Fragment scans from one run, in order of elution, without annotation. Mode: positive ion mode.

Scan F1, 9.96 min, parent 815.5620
| m/z | rel. int. |
|---|---|
| 177.0899 | 4 |
| 284.8171 | 5 |
| 815.5590 | 100 |

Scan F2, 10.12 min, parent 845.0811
| m/z | rel. int. |
|---|---|
| 186.1213 | 5 |
| 845.0850 | 100 |

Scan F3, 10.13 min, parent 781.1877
| m/z | rel. int. |
|---|---|
| 149.0476 | 3 |
| 223.0650 | 4 |
| 265.1056 | 3 |
| 267.0010 | 5 |
| 281.0530 | 4 |
| 283.0479 | 4 |
| 286.0139 | 5 |
| 299.0647 | 4 |
| 301.0598 | 3 |
| 343.0171 | 3 |
| 355.0702 | 10 |
| 356.0720 | 7 |
| 357.0668 | 10 |
| 358.0666 | 3 |
| 361.0216 | 5 |
| 373.1044 | 3 |
| 431.0865 | 3 |
| 781.1895 | 100 |

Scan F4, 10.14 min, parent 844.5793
| m/z | rel. int. |
|---|---|
| 81.0318 | 5 |
| 123.0442 | 5 |
| 153.0569 | 6 |
| 311.1449 | 5 |
| 339.1660 | 6 |
| 783.1821 | 10 |
| 844.5834 | 100 |

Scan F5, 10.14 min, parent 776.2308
| m/z | rel. int. |
|---|---|
| 167.0546 | 9 |
| 223.0629 | 35 |
| 266.9998 | 10 |
| 281.0509 | 25 |
| 285.0107 | 20 |
| 297.0834 | 13 |
| 299.0619 | 35 |
| 341.0170 | 20 |
| 355.0704 | 100 |
| 356.0714 | 34 |
| 357.0688 | 28 |
| 359.0313 | 36 |
| 360.0309 | 15 |
| 371.0999 | 36 |
| 372.0992 | 18 |
| 373.0924 | 8 |
| 429.0880 | 25 |
| 445.1219 | 10 |

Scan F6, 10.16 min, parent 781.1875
| m/z | rel. int. |
|---|---|
| 223.0665 | 4 |
| 224.0652 | 3 |
| 225.0444 | 5 |
| 283.0519 | 3 |
| 285.0083 | 4 |
| 299.0625 | 7 |
| 300.0637 | 6 |
| 301.0587 | 4 |
| 341.0204 | 3 |
| 355.0683 | 11 |
| 356.0711 | 9 |
| 357.0675 | 10 |
| 358.0734 | 3 |
| 359.0288 | 4 |
| 360.0315 | 3 |
| 371.0945 | 3 |
| 431.0842 | 3 |
| 781.1870 | 100 |

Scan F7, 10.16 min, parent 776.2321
| m/z | rel. int. |
|---|---|
| 223.0639 | 34 |
| 225.0448 | 12 |
| 266.9976 | 11 |
| 281.0511 | 26 |
| 285.0098 | 19 |
| 299.0610 | 35 |
| 300.0632 | 14 |
| 341.0164 | 15 |
| 355.0706 | 100 |
| 356.0714 | 33 |
| 357.0682 | 20 |
| 359.0259 | 24 |
| 360.0284 | 12 |
| 371.1016 | 26 |
| 372.1004 | 13 |
| 429.0868 | 18 |
| 430.0869 | 11 |
| 445.1191 | 10 |

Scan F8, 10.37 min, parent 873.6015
| m/z | rel. int. |
|---|---|
| 251.1306 | 2 |
| 873.6035 | 100 |

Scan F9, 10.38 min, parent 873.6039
| m/z | rel. int. |
|---|---|
| 253.1085 | 3 |
| 447.2830 | 3 |
| 587.5632 | 3 |
| 873.6022 | 100 |

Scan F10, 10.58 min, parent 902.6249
| m/z | rel. int. |
|---|---|
| 69.0434 | 4 |
| 195.1001 | 5 |
| 902.6236 | 100 |

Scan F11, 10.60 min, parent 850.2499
| m/z | rel. int. |
|---|---|
| 223.0631 | 27 |
| 267.0005 | 7 |
| 281.0512 | 14 |
| 285.0081 | 16 |
| 297.0798 | 6 |
| 299.0645 | 29 |
| 300.0624 | 8 |
| 341.0199 | 14 |
| 355.0697 | 100 |
| 356.0706 | 29 |
| 357.0666 | 11 |
| 359.0286 | 27 |
| 371.1004 | 31 |
| 372.1009 | 14 |
| 429.0888 | 16 |
| 430.0898 | 9 |
| 431.0854 | 6 |
| 445.1167 | 8 |

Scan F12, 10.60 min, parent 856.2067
| m/z | rel. int. |
|---|---|
| 190.9026 | 9 |
| 223.0643 | 17 |
| 285.0072 | 10 |
| 287.0099 | 10 |
| 299.0648 | 17 |
| 300.0664 | 8 |
| 301.0604 | 10 |
| 355.0669 | 37 |
| 356.0711 | 24 |
| 357.0696 | 36 |
| 358.0659 | 10 |
| 359.0229 | 12 |
| 361.0285 | 16 |
| 372.0992 | 8 |
| 374.0977 | 10 |
| 431.0903 | 11 |
| 447.1230 | 8 |
| 856.2078 | 100 |

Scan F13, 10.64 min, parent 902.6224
| m/z | rel. int. |
|---|---|
| 137.0509 | 6 |
| 237.1086 | 6 |
| 902.6251 | 100 |

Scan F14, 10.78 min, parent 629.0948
| m/z | rel. int. |
|---|---|
| 123.0479 | 6 |
| 137.0574 | 6 |
| 181.0839 | 5 |
| 190.9033 | 6 |
| 197.0766 | 6 |
| 209.0761 | 6 |
| 255.1155 | 5 |
| 295.1186 | 7 |
| 585.5281 | 9 |
| 626.4044 | 7 |
| 627.2777 | 6 |
| 627.5366 | 7 |
| 629.0916 | 100 |

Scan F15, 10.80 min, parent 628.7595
| m/z | rel. int. |
|---|---|
| 137.0574 | 6 |
| 181.0818 | 7 |
| 190.9080 | 4 |
| 197.0717 | 5 |
| 223.0965 | 6 |
| 585.5309 | 6 |
| 625.3137 | 6 |
| 625.3933 | 10 |
| 626.4043 | 13 |
| 628.7578 | 100 |

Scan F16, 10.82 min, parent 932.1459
| m/z | rel. int. |
|---|---|
| 123.0433 | 6 |
| 932.1462 | 100 |

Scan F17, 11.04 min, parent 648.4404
| m/z | rel. int. |
|---|---|
| 123.0403 | 3 |
| 124.0836 | 2 |
| 140.9046 | 3 |
| 179.0683 | 3 |
| 197.0770 | 2 |
| 237.1116 | 4 |
| 295.1140 | 2 |
| 309.1666 | 4 |
| 409.2699 | 3 |
| 433.3254 | 2 |
| 645.4931 | 2 |
| 648.4400 | 100 |

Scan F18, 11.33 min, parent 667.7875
| m/z | rel. int. |
|---|---|
| 80.9477 | 1 |
| 123.0409 | 4 |
| 158.9652 | 2 |
| 163.0752 | 1 |
| 175.0342 | 1 |
| 179.0644 | 1 |
| 217.0801 | 1 |
| 223.0926 | 1 |
| 237.1097 | 2 |
| 311.2966 | 2 |
| 365.1603 | 1 |
| 369.1739 | 1 |
| 496.3334 | 1 |
| 665.3335 | 2 |
| 667.7872 | 100 |

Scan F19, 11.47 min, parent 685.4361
| m/z | rel. int. |
|---|---|
| 685.4359 | 100 |

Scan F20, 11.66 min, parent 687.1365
| m/z | rel. int. |
|---|---|
| 99.0796 | 1 |
| 124.0452 | 1 |
| 138.0662 | 1 |
| 179.1063 | 1 |
| 184.8876 | 1 |
| 195.0988 | 1 |
| 197.0773 | 2 |
| 237.1104 | 1 |
| 269.1340 | 1 |
| 329.1553 | 1 |
| 415.0123 | 1 |
| 438.2819 | 1 |
| 563.3704 | 1 |
| 684.4378 | 1 |
| 684.6451 | 1 |
| 685.4374 | 59 |
| 687.1349 | 100 |

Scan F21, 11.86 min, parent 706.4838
| m/z | rel. int. |
|---|---|
| 158.9621 | 5 |
| 215.0304 | 3 |
| 221.1161 | 3 |
| 226.9539 | 4 |
| 343.1337 | 4 |
| 345.1537 | 3 |
| 641.3696 | 4 |
| 687.8059 | 3 |
| 703.5417 | 3 |
| 706.4833 | 100 |

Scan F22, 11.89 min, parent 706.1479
| m/z | rel. int. |
|---|---|
| 90.9754 | 2 |
| 137.0550 | 2 |
| 158.9625 | 2 |
| 195.0629 | 2 |
| 216.9240 | 2 |
| 226.9547 | 3 |
| 385.1820 | 4 |
| 641.3640 | 2 |
| 706.1484 | 100 |

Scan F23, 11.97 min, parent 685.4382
| m/z | rel. int. |
|---|---|
| 80.9460 | 4 |
| 123.0432 | 8 |
| 158.9619 | 4 |
| 175.0352 | 6 |
| 226.9520 | 4 |
| 243.9387 | 5 |
| 255.1214 | 4 |
| 265.1018 | 3 |
| 383.2020 | 3 |
| 683.3111 | 5 |
| 683.4451 | 5 |
| 683.6167 | 3 |
| 685.4370 | 100 |

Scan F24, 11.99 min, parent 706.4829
| m/z | rel. int. |
|---|---|
| 90.9757 | 1 |
| 107.9683 | 1 |
| 211.0961 | 1 |
| 216.9218 | 2 |
| 226.9514 | 2 |
| 271.1214 | 1 |
| 351.2187 | 1 |
| 390.2546 | 1 |
| 706.4835 | 100 |

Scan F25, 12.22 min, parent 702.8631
| m/z | rel. int. |
|---|---|
| 90.9755 | 4 |
| 158.9647 | 24 |
| 174.9526 | 2 |
| 200.9520 | 3 |
| 226.9509 | 100 |
| 227.9549 | 3 |
| 291.9015 | 3 |
| 296.8675 | 2 |
| 362.9259 | 13 |
| 430.9144 | 6 |

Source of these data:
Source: Acinonyx jubatus
MS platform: maXis
Preparation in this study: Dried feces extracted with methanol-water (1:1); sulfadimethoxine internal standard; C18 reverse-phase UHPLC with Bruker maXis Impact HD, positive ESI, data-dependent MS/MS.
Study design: Fecal metabolomics of captive cheetahs during a diet change between meat diets, studied in relation to liver disease (necrosis). Feed, water and blank samples are included as controls. Samples were collected before, during and after the diet transition.
Health: healthy
Material: feces
Treatment: original diet (Special Beef)
Method: C18 positive ESI maXis
Title: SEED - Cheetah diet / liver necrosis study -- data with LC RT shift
